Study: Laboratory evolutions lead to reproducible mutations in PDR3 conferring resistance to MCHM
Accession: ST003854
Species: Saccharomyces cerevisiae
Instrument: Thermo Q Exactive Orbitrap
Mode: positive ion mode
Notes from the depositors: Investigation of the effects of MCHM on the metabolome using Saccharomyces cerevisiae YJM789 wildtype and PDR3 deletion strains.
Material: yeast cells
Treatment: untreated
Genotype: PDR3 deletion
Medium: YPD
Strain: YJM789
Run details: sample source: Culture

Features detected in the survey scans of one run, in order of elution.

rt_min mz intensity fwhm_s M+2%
2.94 256.159 5.3e5 4 -
2.94 349.172 5.2e5 5 -
2.94 431.189 4.5e5 5 -
2.94 415.705 4.4e5 6 -
2.94 139.963 3.6e5 11 -
2.94 185.964 3.5e5 8 -
2.94 163.991 3.2e5 12 -
2.94 206.477 3.0e5 9 -
2.94 72.938 2.7e5 19 -
2.94 444.196 2.3e5 3 -
2.94 155.987 2.2e5 19 -
2.94 69.994 2.2e5 11 -
2.94 261.114 1.7e5 4 -
2.95 383.696 2.3e6 4 -
2.95 404.670 1.3e6 5 -
2.95 108.016 1.2e6 22 -
2.95 279.648 1.0e6 4 -
2.95 77.999 8.5e5 22 -
2.95 99.010 7.9e5 23 -
2.95 335.156 7.5e5 3 -
2.95 411.505 7.3e5 4 -
2.95 512.247 7.1e5 3 -
2.95 308.159 7.0e5 4 -
2.95 373.396 6.9e5 4 -
2.95 192.585 4.3e5 5 -
2.95 314.159 3.6e5 6 -
2.95 214.779 3.4e5 3 -
2.95 635.806 3.4e5 4 -
2.95 184.990 2.5e5 9 -
2.95 174.598 2.0e5 4 -
2.95 208.971 1.9e5 8 -
2.95 200.974 1.8e5 7 -
2.95 157.080 1.6e5 8 -
2.95 57.046 1.6e5 17 -
2.97 558.750 1.9e6 4 -
2.97 504.250 1.9e6 3 -
2.97 718.825 1.8e6 4 -
2.97 378.188 1.5e6 3 -
2.97 329.164 1.3e6 4 -
2.97 497.525 1.0e6 4 -
